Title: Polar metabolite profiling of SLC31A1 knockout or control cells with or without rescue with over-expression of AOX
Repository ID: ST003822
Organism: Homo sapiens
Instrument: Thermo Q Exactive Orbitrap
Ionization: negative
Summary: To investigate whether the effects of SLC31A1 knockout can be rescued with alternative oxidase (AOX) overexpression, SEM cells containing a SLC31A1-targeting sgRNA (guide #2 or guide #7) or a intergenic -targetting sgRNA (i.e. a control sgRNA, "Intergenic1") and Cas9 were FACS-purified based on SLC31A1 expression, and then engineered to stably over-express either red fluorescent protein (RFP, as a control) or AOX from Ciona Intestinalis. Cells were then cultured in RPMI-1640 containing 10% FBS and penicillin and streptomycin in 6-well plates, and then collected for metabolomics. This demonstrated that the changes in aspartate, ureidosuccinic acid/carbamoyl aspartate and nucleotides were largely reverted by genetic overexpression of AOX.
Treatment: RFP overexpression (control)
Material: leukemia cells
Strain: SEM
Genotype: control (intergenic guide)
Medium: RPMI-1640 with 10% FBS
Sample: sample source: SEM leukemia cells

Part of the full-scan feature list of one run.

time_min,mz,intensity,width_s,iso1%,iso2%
9.86,130.999,4.7e5,21,-,-
9.86,257.982,4.2e5,3,11,-
9.86,177.041,3.1e5,18,-,-
9.86,78.957,2.7e5,12,-,-
9.86,380.052,2.1e5,10,-,-
9.86,118.023,1.6e5,22,-,-
9.86,331.031,1.4e5,14,-,-
9.86,382.050,1.2e5,9,-,-
9.86,392.052,1.1e5,7,-,-
9.86,103.040,1.0e5,10,-,-
9.86,159.030,1.0e5,15,-,-
9.86,598.040,8.2e4,10,-,-
9.88,245.972,1.1e6,11,7,7
9.88,390.037,1.0e6,13,-,-
9.88,443.014,6.4e5,9,15,-
9.88,853.060,5.5e5,13,23,-
9.88,425.004,5.4e5,9,-,-
9.88,323.029,5.4e5,11,-,-
9.88,365.055,2.8e5,13,-,-
9.88,461.025,2.1e5,7,26,-
9.88,447.992,1.6e5,13,37,-
9.88,523.074,1.5e5,22,-,-
9.88,174.013,1.4e5,27,-,-
9.88,515.057,1.3e5,9,-,-
9.88,318.095,1.2e5,10,-,-
9.88,448.005,1.1e5,9,-,-
9.88,364.058,1.1e5,9,-,-
9.88,281.028,1.0e5,18,-,-
9.88,533.065,9.2e4,7,-,-
9.88,422.076,8.6e4,7,-,-
9.88,601.072,8.2e4,4,-,-
9.88,617.034,7.7e4,6,-,-
9.88,371.047,7.5e4,7,-,-
9.88,233.155,7.1e4,4,-,-
9.88,601.127,7.0e4,7,-,-
9.90,315.036,8.4e4,15,-,-
9.91,71.014,1.1e6,7,-,-
9.91,152.981,3.9e5,22,-,-
9.91,217.016,3.2e5,15,-,-
9.91,423.040,2.7e5,18,-,-
9.91,559.098,1.7e5,7,-,-
9.91,405.029,1.4e5,25,-,-
9.91,230.067,1.3e5,9,-,-
9.91,135.945,9.3e4,33,-,-
9.91,512.090,8.4e4,19,-,-
9.91,150.002,7.0e4,7,-,-
9.91,197.913,6.7e4,10,-,-
9.93,381.048,8.7e5,15,-,-
9.93,353.054,1.8e5,10,-,-
9.93,355.053,1.3e5,18,-,-
9.93,351.057,1.1e5,6,-,-
9.93,539.070,8.4e4,4,-,-
9.93,123.999,1.4e6,6,-,-
9.93,302.534,6.4e5,13,4,-
9.93,147.035,3.1e5,21,-,-
9.93,129.024,2.3e5,19,-,-
9.93,248.974,2.0e5,69,-,-
9.93,541.085,1.8e5,6,-,-
9.93,395.027,1.7e5,21,-,-
9.93,146.983,1.3e5,10,-,-
9.93,658.042,1.3e5,12,-,-
9.93,190.951,1.3e5,7,-,-
9.93,285.026,1.2e5,18,-,-
9.93,397.044,1.2e5,7,-,-
9.93,120.999,1.2e5,7,-,-
9.93,362.042,9.7e4,9,-,-
9.93,185.118,8.9e4,15,-,-
9.93,520.991,8.9e4,10,-,-
9.93,513.091,7.9e4,16,-,-
9.93,558.100,7.6e4,4,-,-
9.93,449.075,7.5e4,47,-,-
9.93,533.100,7.2e4,4,-,-
9.93,336.047,7.1e4,9,-,-
9.93,301.057,6.8e4,6,-,-
9.93,301.020,6.7e4,6,-,-
9.93,483.080,6.7e4,6,-,-
9.96,320.063,5.5e5,32,17,-
9.96,96.977,1.8e5,76,-,-
9.96,258.039,1.0e5,4,-,-
9.96,253.050,9.1e4,9,-,-
9.96,84.017,9.0e4,13,-,-
9.96,361.020,7.6e4,7,-,-
9.98,440.999,2.3e5,9,12,-
9.98,197.977,1.2e5,10,-,-
9.98,202.072,1.1e5,7,-,-
9.98,94.030,1.0e5,27,-,-
9.98,583.116,8.9e4,7,-,-
9.98,478.089,7.8e4,16,-,-
10.01,424.043,7.7e5,12,-,-
10.01,417.053,6.7e5,11,17,-
10.01,421.025,1.8e5,15,-,-
10.01,377.035,1.2e5,7,-,-
10.01,343.078,1.1e5,24,-,-
10.01,165.067,1.0e5,24,-,-
10.01,185.112,8.6e4,6,-,-
10.01,422.991,7.9e4,5,-,-
10.01,154.088,7.6e4,9,-,-
10.01,219.015,7.5e4,6,-,-
10.01,453.994,7.3e4,9,-,-
10.01,291.072,7.1e4,6,-,-
10.03,399.042,7.1e5,15,-,-
10.03,406.032,7.1e5,9,-,-
10.03,251.041,1.8e5,35,-,-
10.03,613.144,1.7e5,11,-,-
10.03,283.067,1.5e5,17,-,-
10.03,755.081,1.5e5,10,-,-
10.03,189.021,1.2e5,18,-,-
10.03,233.011,1.1e5,14,-,-
10.03,166.055,1.1e5,38,-,-
10.03,582.110,8.8e4,10,-,-
10.03,223.025,8.3e4,18,-,-
10.03,291.053,6.7e4,4,-,-
10.05,456.993,1.2e5,12,-,-
10.06,201.004,8.7e5,21,10,-
10.06,634.048,4.8e5,12,27,-
10.06,342.077,4.5e5,26,-,-
10.06,110.025,3.1e5,87,-,-
10.06,438.983,2.3e5,9,9,-
10.06,116.035,2.0e5,100,-,-
10.06,598.104,1.7e5,11,-,-
10.06,154.003,1.4e5,11,-,-
10.06,549.094,1.4e5,17,13,-
10.06,400.046,1.3e5,9,-,-
10.06,156.001,9.0e4,21,-,-
10.06,280.983,9.0e4,4,-,-
10.06,204.999,8.0e4,8,-,-
10.06,242.031,7.8e4,8,-,-
10.06,266.060,7.7e4,9,-,-
10.06,319.067,7.6e4,4,-,-
10.08,656.028,1.3e5,18,16,-
10.08,228.997,4.7e5,18,8,-
10.08,175.032,1.6e5,17,-,-
10.08,157.051,1.1e5,9,-,-
10.08,602.988,9.4e4,5,-,-
10.08,162.970,8.5e4,9,-,-
10.08,159.066,6.9e4,6,-,-
10.11,437.019,7.9e5,12,15,-
10.11,118.999,2.6e5,20,-,-
10.11,479.085,1.9e5,27,21,-
10.11,247.031,1.2e5,12,-,-
10.11,459.001,1.1e5,12,17,-
10.11,129.092,1.0e5,16,-,-
10.11,864.055,8.3e4,6,-,-
10.11,246.062,7.4e4,9,-,-
10.11,151.051,6.9e4,15,-,-
10.11,207.028,6.8e4,6,-,-
10.13,263.089,4.1e5,12,15,-
10.13,165.029,3.0e5,17,-,-
10.13,365.074,1.7e5,35,-,-
10.13,149.046,1.2e5,26,-,-
10.13,161.036,1.0e5,35,-,-
10.13,101.061,9.0e4,15,-,-
10.13,310.989,8.4e4,15,-,-
10.13,289.069,7.8e4,15,-,-
10.13,543.095,7.1e4,14,-,-
10.13,565.077,6.7e4,5,-,-
10.15,335.074,4.4e5,12,14,-
10.15,593.101,1.1e5,19,37,-
10.16,454.092,1.1e5,62,-,-
10.16,452.993,1.0e5,13,-,-
10.16,120.999,9.7e4,12,-,-
10.16,325.079,9.4e4,8,-,-
10.16,571.079,7.5e4,12,15,-
10.16,426.098,7.0e4,30,-,-
10.18,302.052,3.2e5,30,16,-
10.18,455.085,2.9e5,7,7,-
10.18,262.057,1.6e5,11,-,-
10.18,232.046,1.4e5,8,-,-
10.18,171.067,1.0e5,35,-,-
10.18,366.069,9.1e4,39,-,-
10.18,154.088,7.9e4,8,-,-
10.18,198.061,7.9e4,12,-,-
10.18,164.989,7.3e4,8,-,-
10.18,231.028,7.1e4,6,-,-
10.18,184.025,7.0e4,11,-,-
10.18,112.040,6.6e4,17,-,-
10.21,88.988,5.6e5,58,-,-
10.21,100.040,4.0e5,125,-,-
10.21,197.996,1.7e5,27,-,-
10.21,399.057,1.3e5,20,-,-
10.21,172.958,1.2e5,12,-,-
10.21,128.007,8.9e4,15,-,-
10.23,257.982,4.1e5,3,-,-
10.23,294.084,1.6e5,9,-,-
10.23,175.033,1.5e5,12,-,-
10.23,175.017,1.4e5,23,-,-
10.23,154.003,1.3e5,8,-,-
10.23,205.036,1.0e5,17,-,-
10.23,185.112,9.1e4,27,-,-
10.23,185.082,9.0e4,24,-,-
10.23,138.986,8.9e4,14,-,-
10.23,259.985,8.6e4,5,-,-
10.23,187.098,8.3e4,9,-,-
10.23,287.041,7.9e4,19,-,-
10.23,88.040,7.3e4,6,-,-
10.23,174.964,6.8e4,6,-,-
10.26,128.035,1.4e6,21,8,-
10.26,337.042,6.4e5,17,14,-
10.26,172.025,1.9e5,32,-,-
10.26,140.035,8.6e4,27,-,-
10.26,105.023,8.1e4,6,-,-
10.26,411.079,7.4e4,23,-,-
10.26,333.083,6.7e4,8,-,-
10.28,127.004,1.3e6,12,-,-
10.28,103.004,7.9e5,17,-,-
10.28,385.027,3.2e5,10,17,-
10.28,407.009,2.3e5,13,4,-
10.28,459.079,2.1e5,18,-,-
10.28,86.025,2.0e5,18,-,-
10.28,387.042,1.2e5,17,-,-
10.28,87.045,1.2e5,26,-,-
10.28,527.070,9.8e4,19,18,-
10.28,112.004,9.6e4,36,-,-
10.28,376.998,9.5e4,8,-,-
10.31,407.084,6.2e5,35,19,-
10.31,355.016,1.6e5,14,-,-
10.31,387.058,1.1e5,34,-,-
10.31,150.002,8.4e4,17,-,-
10.31,197.912,7.6e4,12,-,-
10.34,395.028,1.2e6,13,-,-
10.34,377.018,8.1e5,15,15,-
10.34,362.006,4.4e5,12,-,-
10.34,394.032,2.4e5,13,-,-
10.34,369.032,2.4e5,15,-,-
10.34,410.103,2.1e5,34,24,-
10.34,389.074,1.5e5,26,-,-
10.34,118.030,8.6e4,59,-,-
10.34,284.042,7.8e4,23,-,-
10.34,408.972,7.3e4,6,-,-
10.36,463.074,1.3e5,15,21,-
10.36,304.992,1.2e5,6,-,-
10.36,157.051,1.0e5,24,-,-
10.36,185.119,9.6e4,20,-,-
10.36,155.035,8.1e4,8,-,-
10.36,183.103,7.4e4,6,-,-
10.36,144.030,7.1e4,6,-,-
10.36,185.987,6.9e4,18,-,-
10.36,337.090,6.7e4,5,-,-
10.39,78.959,4.1e5,12,-,-
10.39,333.060,3.8e5,11,9,-
10.39,322.046,2.0e5,9,-,-
10.39,197.996,1.8e5,21,-,-
10.39,154.003,1.4e5,12,-,-
10.39,350.037,1.3e5,12,-,-
10.39,233.031,1.1e5,43,-,-
10.39,382.551,8.8e4,11,-,-
10.39,231.015,8.2e4,12,-,-
10.39,349.041,7.9e4,14,-,-
10.39,441.069,6.8e4,5,-,-
10.41,261.949,5.0e5,19,-,-
10.41,424.048,9.0e4,6,-,-
10.41,319.012,6.5e5,6,9,-
10.41,187.025,1.8e5,23,-,-
10.41,243.063,1.8e5,12,-,-
10.41,396.032,1.6e5,13,-,-
10.41,318.016,1.5e5,8,-,-
10.41,356.063,1.4e5,9,-,-
10.41,333.028,1.4e5,7,-,-
10.41,421.063,1.3e5,19,9,-
10.41,481.065,1.1e5,19,-,-
10.41,116.983,1.0e5,41,-,-
10.41,247.027,1.0e5,9,-,-
10.41,329.052,9.3e4,13,-,-
10.41,509.060,9.1e4,14,-,-
10.41,426.983,7.9e4,15,-,-
10.41,275.022,7.6e4,5,-,-
10.41,198.060,7.3e4,6,-,-
10.44,349.023,1.2e6,14,12,-
10.44,303.036,7.5e5,15,-,-
10.44,88.988,7.4e5,14,-,-
10.44,461.058,6.9e5,12,22,8
10.44,295.068,5.6e5,20,11,-
10.44,273.073,4.4e5,11,13,-
10.44,348.026,4.2e5,6,-,-
10.44,345.059,3.8e5,13,-,-
10.44,71.014,3.7e5,12,-,-
10.44,431.084,3.5e5,24,20,-
10.44,361.023,2.9e5,18,17,-
10.44,259.046,2.4e5,18,-,-
10.44,376.021,2.3e5,15,-,-
10.44,279.036,2.2e5,15,-,-
10.44,507.044,1.6e5,7,14,-
10.44,321.028,1.4e5,20,-,-
10.44,305.033,1.4e5,6,-,-
10.44,213.041,1.3e5,15,-,-
10.44,259.023,1.3e5,12,-,-
10.44,279.073,1.2e5,13,-,-
10.44,437.076,1.2e5,3,-,-
10.44,365.018,1.1e5,11,-,-
10.44,174.041,1.0e5,12,-,-
10.44,120.999,9.5e4,23,-,-
10.44,365.037,9.4e4,11,-,-
10.44,195.030,9.2e4,9,-,-
10.44,241.036,9.1e4,18,-,-
10.44,199.025,9.0e4,15,-,-
10.44,360.027,8.7e4,12,-,-
10.44,208.986,8.6e4,8,-,-
10.44,451.052,7.8e4,3,-,-
10.44,479.049,7.8e4,8,-,-
10.44,108.992,7.6e4,20,-,-
10.44,194.947,7.3e4,9,-,-
10.46,521.115,2.1e5,18,24,-
10.46,197.977,1.8e5,18,-,-
10.46,257.031,1.6e5,17,-,-
10.46,465.091,1.5e5,10,-,-
10.46,153.989,1.2e5,9,-,-
10.46,133.009,1.1e5,8,-,-
10.46,159.030,1.1e5,20,-,-
10.46,143.035,9.6e4,26,-,-
10.46,271.046,8.7e4,20,-,-
10.46,197.913,8.5e4,11,-,-
10.46,365.054,7.7e4,8,-,-
10.46,424.083,7.3e4,39,-,-
10.46,229.977,6.9e4,9,-,-
10.49,169.014,1.5e5,29,-,-
10.49,239.078,1.4e5,8,-,-
10.49,395.064,1.1e5,14,-,-
10.49,221.060,8.0e4,8,-,-
10.51,379.069,2.2e5,13,-,-
10.51,257.982,1.3e5,6,-,-
10.51,392.016,1.1e6,12,-,-
10.51,161.046,8.1e5,14,-,-
10.51,391.089,3.4e5,19,-,-
10.51,537.054,3.2e5,10,22,-
10.51,168.991,2.6e5,12,-,-
10.51,222.062,1.5e5,11,-,-
10.51,539.070,1.3e5,12,-,-
10.51,493.064,1.2e5,8,-,-
10.51,304.039,1.1e5,12,-,-
10.51,324.066,1.0e5,27,-,-
10.51,326.974,1.0e5,19,-,-
10.51,215.033,9.7e4,9,-,-
10.51,357.047,8.1e4,14,-,-
10.51,536.059,7.5e4,11,-,-
10.51,599.111,7.5e4,20,-,-
10.54,579.104,1.9e5,13,39,-
10.54,249.062,1.9e5,11,-,-
10.54,426.042,1.5e5,11,-,-
10.54,277.038,1.3e5,2,-,-
10.54,531.084,1.1e5,14,-,-
10.54,174.013,9.2e4,15,-,-
10.54,521.059,8.4e4,29,-,-
10.54,135.945,7.5e4,8,-,-
10.54,179.035,7.5e4,8,-,-
10.54,198.062,7.4e4,8,-,-
10.54,361.077,6.7e4,6,-,-
10.56,127.004,1.2e6,27,-,-
10.56,149.009,2.4e5,11,-,-
10.56,134.987,2.2e5,6,-,-
10.56,135.044,2.0e5,6,-,-
10.56,248.049,1.0e5,5,-,-
10.56,262.057,1.0e5,11,-,-
10.56,272.041,9.9e4,6,-,-
10.56,129.092,9.4e4,24,-,-
10.56,237.025,9.2e4,14,-,-
10.56,198.005,8.4e4,9,-,-
10.56,123.056,7.6e4,12,-,-
10.56,565.106,7.1e4,6,-,-
10.56,328.938,7.0e4,9,-,-
10.56,280.056,6.8e4,5,-,-
10.59,117.019,1.4e6,15,-,-
10.59,135.024,1.1e6,14,-,-
10.59,135.022,5.5e5,14,-,-
10.59,135.073,4.2e5,5,-,-
10.59,207.005,3.1e5,18,-,-
10.59,459.001,1.8e5,16,-,-
10.59,139.004,1.1e5,42,-,-
10.59,424.055,1.0e5,9,-,-
10.59,445.054,8.5e4,8,-,-
10.59,536.960,8.3e4,12,-,-
10.59,156.996,8.2e4,24,-,-
10.59,461.094,6.9e4,6,-,-
10.59,598.104,6.6e4,15,-,-
10.61,466.090,9.9e4,18,-,-
10.61,89.024,1.4e6,38,-,-
10.61,456.993,9.0e5,19,-,-
10.61,134.988,7.7e5,11,-,-
10.61,228.997,6.0e5,44,11,-
10.61,207.024,3.2e5,8,-,-
10.61,438.982,2.8e5,12,-,-
10.61,467.085,2.6e5,21,-,-
10.61,171.103,2.2e5,84,-,-
10.61,135.046,2.0e5,12,-,-
10.61,477.070,2.0e5,14,31,-
10.61,386.016,1.2e5,10,-,-
10.61,306.052,1.2e5,15,-,-
10.61,206.936,1.2e5,8,-,-
10.61,165.067,1.2e5,14,-,-
10.61,422.794,1.0e5,6,-,-
10.61,105.758,9.5e4,26,-,-
10.61,634.048,8.9e4,14,-,-
10.61,417.043,8.6e4,20,-,-
10.61,336.058,8.6e4,11,-,-
10.61,242.176,8.4e4,11,-,-
10.61,153.946,7.5e4,44,-,-
10.61,602.989,7.1e4,5,-,-
10.61,474.974,6.6e4,11,-,-
10.63,423.071,2.4e5,11,-,-
10.64,88.988,1.3e6,5,-,-
10.64,261.025,7.6e5,13,16,-
